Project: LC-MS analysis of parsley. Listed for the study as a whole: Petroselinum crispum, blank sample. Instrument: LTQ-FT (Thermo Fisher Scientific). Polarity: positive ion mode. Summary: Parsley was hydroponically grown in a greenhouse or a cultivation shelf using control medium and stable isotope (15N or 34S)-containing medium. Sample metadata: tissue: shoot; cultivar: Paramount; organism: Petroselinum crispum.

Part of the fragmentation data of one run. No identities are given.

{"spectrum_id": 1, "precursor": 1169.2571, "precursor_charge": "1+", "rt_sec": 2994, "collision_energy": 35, "mass_to_charge": [550.5187,571.5898,598.2954,611.4862,755.9916,808.5710,833.1176,840.6412,875.8191,893.6462,898.5881,910.7374,981.0153,1012.4082,1036.0878,1116.3317,1117.2622,1124.6407,1133.6567,1136.8546,1140.9869,1150.6814,1151.4656,1156.0616], "rel": [0.35,0.08,0.23,0.19,0.15,0.18,0.21,0.06,0.09,0.40,0.12,0.10,0.18,1.00,0.06,0.59,0.25,0.13,0.34,0.24,0.08,0.06,0.17,0.61]}

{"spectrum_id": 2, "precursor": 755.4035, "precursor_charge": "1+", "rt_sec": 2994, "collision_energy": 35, "mass_to_charge": [277.2917,289.1973,303.0672,369.4365,370.1983,401.3483,421.3724,431.1308,482.3508,487.2409,507.0579,530.5764,548.7696,551.6570,561.1942,563.4722,573.0512,575.4431,579.2624,590.4943,591.8068,593.8797,617.4977,626.5832,643.2599,652.7640,684.0715,695.7316,706.8708,708.5502,710.9852,711.7201,719.3203,737.1100,737.8489,738.8898], "rel": [0.17,0.09,0.10,0.07,0.10,0.28,0.14,0.16,0.15,0.12,0.19,0.26,0.24,0.09,0.16,0.30,0.54,0.14,0.15,0.22,0.14,1.00,0.08,0.10,0.21,0.17,0.30,0.19,0.10,0.10,0.74,0.13,0.39,0.29,0.12,0.15]}

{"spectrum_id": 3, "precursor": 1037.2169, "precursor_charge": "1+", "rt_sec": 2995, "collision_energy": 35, "mass_to_charge": [388.2772,394.9490,398.0074,487.2070,502.8023,521.3530,530.4718,545.1558,596.9906,605.2727,607.4343,610.4607,619.4234,682.3550,690.6274,748.2330,769.4741,818.5765,827.3312,832.1239,849.6602,858.8549,861.7480,863.5010,875.2206,945.4534,953.5201,974.3051,978.4795,979.4691,992.1338,994.8970,1014.6498,1020.6108,1021.5618,1023.3846], "rel": [0.14,0.09,0.09,0.13,0.10,0.28,0.08,0.08,0.25,0.08,0.10,0.08,0.21,0.14,0.10,0.19,0.27,0.21,0.13,0.13,0.11,0.13,0.13,0.09,0.16,0.13,0.08,0.12,0.08,0.12,0.35,0.56,0.28,1.00,0.12,0.08]}

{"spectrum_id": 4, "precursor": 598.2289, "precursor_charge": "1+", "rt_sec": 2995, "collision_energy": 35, "mass_to_charge": [252.2166,270.1308,416.3140,434.2641,452.3206,554.4124,579.2840,580.3331], "rel": [0.06,1.00,0.06,0.28,0.27,0.07,0.04,0.04]}

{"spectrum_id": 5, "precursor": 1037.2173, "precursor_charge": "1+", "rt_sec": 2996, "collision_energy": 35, "mass_to_charge": [475.3154,521.2935,541.1731,548.3729,556.4041,573.2196,593.2336,614.4432,673.6400,696.3140,713.4431,714.4878,735.0444,823.8425,846.4265,856.4249,858.3434,862.1689,863.1392,866.1030,866.7455,901.4880,902.6354,906.5458,907.4258,915.5848,944.5710,948.5522,956.0354,978.1251,988.7499,995.4479,1006.3414,1007.2581,1020.5388,1021.4720], "rel": [0.19,1.00,0.26,0.13,0.16,0.16,0.12,0.23,0.13,0.12,0.30,0.31,0.16,0.10,0.17,0.09,0.12,0.13,0.65,0.12,0.11,0.11,0.18,0.22,0.10,0.27,0.13,0.30,0.48,0.19,0.32,0.28,0.20,0.11,0.55,0.74]}

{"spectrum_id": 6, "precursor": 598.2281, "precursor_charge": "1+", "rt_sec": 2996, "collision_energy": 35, "mass_to_charge": [252.1799,270.1541,416.2672,434.2549,452.2404,554.3709,580.3918], "rel": [0.06,1.00,0.06,0.29,0.27,0.07,0.06]}

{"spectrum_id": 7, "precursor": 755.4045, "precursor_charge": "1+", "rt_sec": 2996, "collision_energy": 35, "mass_to_charge": [293.2831,304.2020,355.2140,386.3777,507.4990,527.2714,537.2654,547.5248,564.6384,573.0364,575.1843,578.6755,589.7158,592.6270,594.4470,598.4548,611.6979,631.3409,633.7859,669.4467,683.5780,684.6967,696.1448,700.9855,704.1506,708.6884,711.3664,719.4111,725.3305,732.9522,737.2811,739.5746,745.9955], "rel": [0.09,0.06,0.12,0.06,0.48,0.10,0.13,0.41,0.13,1.00,0.23,0.08,0.14,0.68,0.30,0.21,0.32,0.16,0.47,0.41,0.09,0.21,0.24,0.10,0.26,0.42,0.21,0.19,0.12,0.22,0.43,0.18,0.31]}

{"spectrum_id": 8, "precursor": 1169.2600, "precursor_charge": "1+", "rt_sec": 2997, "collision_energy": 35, "mass_to_charge": [369.1715,377.2236,473.4320,549.4474,595.8114,597.6290,626.7018,651.3866,795.3018,831.4135,844.6495,906.0858,915.9047,921.2572,994.2339,1037.5103,1090.2870,1094.1622,1107.7272,1110.9606,1116.1902,1126.2926,1152.5056], "rel": [0.21,0.48,0.06,0.26,0.34,0.19,0.32,1.00,0.15,0.18,0.34,0.27,0.43,0.77,0.27,0.19,0.27,0.08,0.22,0.28,0.63,0.40,0.54]}

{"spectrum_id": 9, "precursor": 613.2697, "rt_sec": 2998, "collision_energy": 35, "mass_to_charge": [571.4902,572.1008,588.9005,589.7079], "rel": [0.04,1.00,0.06,0.44]}

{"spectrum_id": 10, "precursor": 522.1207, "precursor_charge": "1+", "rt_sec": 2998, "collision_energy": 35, "mass_to_charge": [271.0810,272.0727,273.1157,274.0753,433.2128,434.1227,435.1285,436.1885,478.2980,503.0412,504.2794], "rel": [0.76,1.00,0.79,0.43,0.06,0.13,0.33,0.25,0.05,0.03,0.05]}

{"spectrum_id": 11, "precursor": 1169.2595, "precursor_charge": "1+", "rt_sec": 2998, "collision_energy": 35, "mass_to_charge": [373.3004,549.3097,559.5287,591.2820,651.1985,709.1658,745.2576,749.2546,775.3541,791.4467,863.2876,885.3163,984.7140,988.9888,993.6694,1005.6566,1007.4355,1036.5293,1037.2985,1080.7382,1081.7281,1093.5822,1125.3403,1126.7006,1151.3772], "rel": [0.43,0.09,0.15,0.27,1.00,0.14,0.16,0.33,0.19,0.20,0.04,0.50,0.04,0.56,0.25,0.26,0.25,0.06,0.32,0.48,0.19,0.36,0.18,0.12,0.64]}

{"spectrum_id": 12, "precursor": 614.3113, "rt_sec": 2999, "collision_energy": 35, "mass_to_charge": [573.0011,589.6826,590.7171,595.3425,596.4028], "rel": [1.00,0.04,0.21,0.03,0.06]}

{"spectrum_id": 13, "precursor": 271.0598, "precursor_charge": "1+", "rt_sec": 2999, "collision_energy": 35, "mass_to_charge": [110.9560,120.0768,120.9300,144.9519,146.0730,147.1832,153.0630,154.0341,154.8682,159.1732,202.1645,203.1603,204.0649,215.1102,216.2333,225.1055,226.1281,229.1371,230.1381,231.1587,239.2460,242.2167,243.0716,244.2993,254.1466], "rel": [0.06,0.06,0.11,0.10,0.05,0.03,1.00,0.43,0.03,0.04,0.03,0.07,0.20,0.05,0.03,0.13,0.22,0.27,0.37,0.05,0.12,0.05,0.15,0.13,0.13]}

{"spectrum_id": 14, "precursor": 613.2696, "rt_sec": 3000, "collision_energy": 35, "mass_to_charge": [572.1334,588.8616,589.6794,595.4594], "rel": [1.00,0.06,0.47,0.05]}

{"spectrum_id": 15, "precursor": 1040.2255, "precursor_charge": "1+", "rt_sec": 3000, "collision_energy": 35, "mass_to_charge": [453.5176,521.3146,539.2972,560.6904,564.3110,574.0687,589.3054,605.1710,610.5525,695.4519,713.7065,715.3033,730.4948,740.8123,769.9600,805.3008,828.3600,832.3993,844.6014,845.8735,863.4810,875.5682,877.6100,879.9100,889.5834,905.6138,953.3864,965.9834,966.5927,979.5638,995.3121,996.3538,1003.3480,1007.6444,1021.3627,1022.5846], "rel": [0.07,0.58,0.07,0.12,0.15,0.35,0.15,0.07,0.07,0.15,0.10,0.15,0.13,0.15,0.11,0.10,0.19,0.07,0.11,0.23,0.34,0.09,0.78,0.14,0.33,0.08,0.15,0.11,0.25,0.06,0.30,0.19,0.19,0.12,1.00,0.07]}

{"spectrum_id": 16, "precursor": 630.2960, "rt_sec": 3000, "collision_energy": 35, "mass_to_charge": [271.1208,289.0297,302.9342,306.9715,363.1011,382.3329,419.0416,429.1053,446.5349,447.1512,464.9764,482.4045,483.0192,544.3829,583.6916,585.4330,586.4026,594.9377,611.3126,612.4082], "rel": [0.04,0.08,0.04,0.08,0.06,0.05,0.32,0.08,0.04,0.18,0.53,0.12,1.00,0.03,0.03,0.06,0.04,0.24,0.05,0.20]}

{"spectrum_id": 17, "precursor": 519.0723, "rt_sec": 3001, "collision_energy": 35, "mass_to_charge": [271.0756,433.0989,475.1792], "rel": [1.00,0.22,0.04]}

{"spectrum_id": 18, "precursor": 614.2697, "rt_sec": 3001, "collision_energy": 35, "mass_to_charge": [289.2291,568.0424,572.5545,573.2013,578.1552,589.8782,590.6827,595.4532,596.3663], "rel": [0.04,0.05,0.33,1.00,0.04,0.08,0.24,0.06,0.05]}

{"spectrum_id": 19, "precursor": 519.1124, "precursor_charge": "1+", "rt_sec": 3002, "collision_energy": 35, "mass_to_charge": [271.0690,433.1594,475.2262], "rel": [1.00,0.23,0.04]}

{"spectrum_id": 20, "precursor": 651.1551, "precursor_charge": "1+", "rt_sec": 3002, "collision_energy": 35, "mass_to_charge": [271.1018,272.0959,433.1765,475.2027,519.1602,520.2402,565.1429], "rel": [1.00,0.12,0.05,0.04,0.58,0.13,0.07]}

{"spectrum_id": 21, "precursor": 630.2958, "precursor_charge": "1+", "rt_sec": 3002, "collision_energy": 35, "mass_to_charge": [271.0971,288.9946,307.1260,338.9468,363.2185,419.0874,428.9772,436.7631,447.1516,464.4215,465.0971,482.3570,483.0623,594.2903,594.9682,611.2913,612.5283], "rel": [0.03,0.08,0.11,0.03,0.05,0.31,0.06,0.03,0.24,0.05,0.44,0.06,1.00,0.04,0.15,0.05,0.12]}

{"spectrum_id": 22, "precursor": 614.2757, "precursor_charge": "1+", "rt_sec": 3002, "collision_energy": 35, "mass_to_charge": [568.1049,571.9574,573.0481,590.6450,595.3243,596.3863], "rel": [0.06,0.07,1.00,0.28,0.10,0.11]}

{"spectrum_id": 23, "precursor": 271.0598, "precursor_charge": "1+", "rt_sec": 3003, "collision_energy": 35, "mass_to_charge": [111.0316,118.9755,119.9726,120.9198,122.1310,145.0766,146.1306,152.9284,154.0298,158.0734,164.0726,173.1197,187.0685,198.0781,203.0151,204.0206,211.9716,215.1620,216.0403,225.1220,226.0926,229.0649,230.1342,231.0644,235.9824,239.2945,240.0985,244.0843,248.0378,254.1131,257.2253], "rel": [0.08,0.04,0.07,0.06,0.03,0.29,0.17,0.77,1.00,0.03,0.06,0.05,0.04,0.06,0.07,0.21,0.07,0.03,0.08,0.12,0.41,0.07,0.35,0.07,0.05,0.08,0.06,0.19,0.04,0.18,0.06]}

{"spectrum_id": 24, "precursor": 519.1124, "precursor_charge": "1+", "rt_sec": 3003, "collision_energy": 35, "mass_to_charge": [271.0788,433.1137,475.1947], "rel": [1.00,0.22,0.03]}

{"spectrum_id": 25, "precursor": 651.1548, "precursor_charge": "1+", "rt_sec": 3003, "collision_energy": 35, "mass_to_charge": [271.0843,272.0704,433.1164,475.2217,519.1534,520.1606,565.1404], "rel": [1.00,0.15,0.05,0.04,0.65,0.14,0.06]}

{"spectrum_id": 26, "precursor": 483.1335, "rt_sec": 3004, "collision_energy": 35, "mass_to_charge": [144.9916,162.8859,320.8636,338.9162,354.2172,363.0877,367.1766,429.0995,437.2006,438.3502,439.3444,447.0975,464.1374,465.1178,466.1703,468.4691], "rel": [0.03,0.09,0.05,0.03,0.05,0.10,0.04,0.07,0.04,0.16,0.10,0.34,0.11,1.00,0.05,0.03]}

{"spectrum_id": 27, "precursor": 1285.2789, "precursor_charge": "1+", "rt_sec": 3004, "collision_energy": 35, "mass_to_charge": [1185.4268,1232.9530], "rel": [1.00,0.23]}

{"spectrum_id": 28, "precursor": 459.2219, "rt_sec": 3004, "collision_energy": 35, "mass_to_charge": [132.9799,135.1111,175.1503,192.9980,211.0720,237.2934,244.9936,267.9590,274.0873,284.3315,307.1750,319.0130,321.2171,332.1180,343.0610,383.4692,386.2426,397.1552,397.8815,399.3448,414.3261,415.1935,423.1150,431.6576,440.8532,441.5011,449.8427], "rel": [0.05,0.15,0.21,0.49,1.00,0.06,0.07,0.19,0.05,0.11,0.14,0.06,0.09,0.03,0.03,0.03,0.06,0.14,0.11,0.11,0.07,0.49,0.06,0.09,0.63,0.07,0.05]}

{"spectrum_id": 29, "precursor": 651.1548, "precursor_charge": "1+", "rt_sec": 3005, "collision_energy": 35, "mass_to_charge": [271.1218,433.1688,475.2511,519.1807,565.0976], "rel": [1.00,0.05,0.06,0.56,0.05]}

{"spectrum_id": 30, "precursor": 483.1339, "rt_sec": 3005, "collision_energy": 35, "mass_to_charge": [162.9089,289.0099,303.0070,306.9223,320.9138,338.9771,363.1098,428.9081,438.4097,447.0545,464.9506], "rel": [0.09,0.07,0.04,0.07,0.07,0.05,0.07,0.06,0.03,0.33,1.00]}

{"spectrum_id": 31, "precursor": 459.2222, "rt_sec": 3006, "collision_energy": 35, "mass_to_charge": [135.1407,147.1231,149.1031,175.1844,193.0722,211.2266,256.2271,275.3083,281.1091,284.2731,287.1667,293.0897,297.3246,305.2064,307.2953,315.1963,322.9688,334.0140,373.6626,377.8573,382.1510,387.2974,397.3491,399.1279,401.3609,413.0571,415.3147,423.3260,429.3106,431.2197,440.3844,441.2767,442.5233,443.3133,444.2610,445.1958], "rel": [0.19,0.05,0.07,0.20,0.25,1.00,0.04,0.10,0.13,0.13,0.06,0.05,0.06,0.04,0.14,0.12,0.04,0.06,0.10,0.06,0.04,0.05,0.18,0.33,0.08,0.17,0.35,0.14,0.08,0.10,0.10,0.67,0.06,0.04,0.06,0.13]}

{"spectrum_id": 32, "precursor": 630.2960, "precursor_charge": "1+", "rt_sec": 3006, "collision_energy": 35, "mass_to_charge": [289.0253,306.8767,363.0662,419.0145,429.0157,436.7951,447.2589,464.9991,482.9256,484.0366,569.3575,587.3564,594.2552,594.9518,596.0802,612.3597,613.1944], "rel": [0.06,0.11,0.03,0.34,0.05,0.04,0.14,0.35,1.00,0.08,0.06,0.09,0.03,0.22,0.03,0.08,0.18]}

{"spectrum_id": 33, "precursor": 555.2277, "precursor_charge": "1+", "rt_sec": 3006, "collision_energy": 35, "mass_to_charge": [167.1962,195.2446,196.0952,197.2142,209.1334,213.2198,251.2971,253.2358,271.2455,307.3336,308.9803,310.2294,348.6755,350.4318,406.4037,417.0834,430.0786,435.1393,451.2093,452.3707,453.2268,466.4879,472.5137,487.1326,494.7993,507.5938,511.4836,512.4143,518.5452,519.4656,523.3133,532.4597,534.5768,536.0947,537.2922,541.0735], "rel": [0.07,0.09,0.09,0.16,0.13,0.09,0.11,0.96,0.74,0.26,0.24,0.20,0.32,0.07,0.39,0.10,0.15,0.31,0.19,0.36,0.19,0.09,0.35,0.78,0.19,0.22,0.28,0.20,0.08,0.10,1.00,0.20,0.16,0.90,0.44,0.14]}

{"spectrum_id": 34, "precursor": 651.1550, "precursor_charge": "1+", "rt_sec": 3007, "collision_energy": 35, "mass_to_charge": [271.0706,433.1552,475.2099,519.2048,565.2207], "rel": [1.00,0.05,0.06,0.61,0.05]}

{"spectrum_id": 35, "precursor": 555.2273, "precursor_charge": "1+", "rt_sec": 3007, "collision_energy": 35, "mass_to_charge": [195.0991,211.1430,212.2655,225.0495,228.0710,253.2983,265.2159,269.2141,271.1575,292.0569,303.2684,314.0596,335.1151,345.1859,360.1439,361.1188,374.2918,410.7107,430.3921,434.9269,443.1053,469.3540,479.4145,487.1856,493.0216,497.4700,500.3614,511.4217,522.3845,523.4736,526.3663,527.1785,536.3767,537.2951,538.1678,545.9995], "rel": [0.17,0.10,0.10,0.13,0.11,1.00,0.17,0.09,0.42,0.09,0.10,0.09,0.25,0.11,0.18,0.14,0.11,0.21,0.18,0.28,0.11,0.09,0.18,0.50,0.21,0.17,0.20,0.27,0.08,0.20,0.09,0.16,0.13,0.45,0.19,0.52]}

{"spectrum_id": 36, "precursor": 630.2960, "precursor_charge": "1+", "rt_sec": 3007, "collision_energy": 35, "mass_to_charge": [288.8798,306.9039,320.7588,338.7700,419.0322,429.0116,447.0256,464.9800,466.0599,482.8998,483.9523,569.3763,587.2862,594.9854,612.2734,613.0394], "rel": [0.06,0.09,0.03,0.03,0.32,0.04,0.16,0.31,0.04,1.00,0.08,0.04,0.09,0.22,0.06,0.17]}

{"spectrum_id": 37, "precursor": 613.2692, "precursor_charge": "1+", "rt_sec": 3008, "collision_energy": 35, "mass_to_charge": [283.1996,289.3513,301.1761,418.4590,422.3859,434.2657,438.4393,439.2470,453.4851,467.2479,490.2139,529.2186,538.3203,540.4680,543.3278,548.4926,553.2685,566.7503,567.7123,569.1365,570.2186,571.1381,572.6816,573.9788,578.4853,579.8203,582.3222,583.3084,585.1841,586.8351,587.5643,591.5487,595.3824,596.5514,597.4211,598.4818], "rel": [0.11,0.05,0.21,0.04,0.07,0.06,0.04,0.05,0.08,0.05,0.07,0.04,0.05,0.04,0.08,0.05,0.05,0.06,0.07,0.19,0.06,0.20,0.07,0.61,0.06,0.06,0.13,0.09,0.11,0.05,0.08,0.26,0.04,0.34,1.00,0.05]}

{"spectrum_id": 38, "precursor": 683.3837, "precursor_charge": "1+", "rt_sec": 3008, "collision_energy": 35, "mass_to_charge": [258.2219,260.1256,286.1537,287.1014,288.2493,301.1775,302.1795,303.1770,463.2571,464.2813,500.0372,531.3022,532.6749,549.1470,550.3790,551.2335,597.2664,634.7719,651.4357,664.5740,665.4184], "rel": [0.05,0.04,0.17,0.08,0.05,1.00,0.67,0.79,0.08,0.03,0.08,0.05,0.03,0.15,0.37,0.66,0.14,0.05,0.04,0.05,0.12]}

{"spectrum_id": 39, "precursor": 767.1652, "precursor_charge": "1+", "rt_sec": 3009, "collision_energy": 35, "mass_to_charge": [229.0261,258.0729,286.0622,301.1088,463.1655,519.1869,549.1772,681.1082,749.3138], "rel": [0.03,0.07,0.04,1.00,0.06,0.06,0.56,0.19,0.05]}

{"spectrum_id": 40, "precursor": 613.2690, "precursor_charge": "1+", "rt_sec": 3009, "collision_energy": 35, "mass_to_charge": [223.0443,242.0703,255.1402,283.2584,289.1506,301.2050,306.7913,307.6956,431.8422,434.2221,435.3483,467.3520,478.6790,512.3551,517.8461,525.3774,529.1701,539.4615,542.6592,543.3307,554.2937,555.4976,561.2910,567.6088,569.2036,570.3062,571.2514,573.4479,574.2130,579.1542,585.3506,587.5450,591.6983,596.4417,597.3715,598.4402], "rel": [0.06,0.03,0.04,0.05,0.05,0.28,0.05,0.04,0.04,0.04,0.05,0.06,0.03,0.04,0.09,0.07,0.08,0.03,0.06,0.03,0.05,0.04,0.03,0.07,0.13,0.05,0.18,0.17,0.27,0.04,0.05,0.08,0.12,0.25,1.00,0.06]}
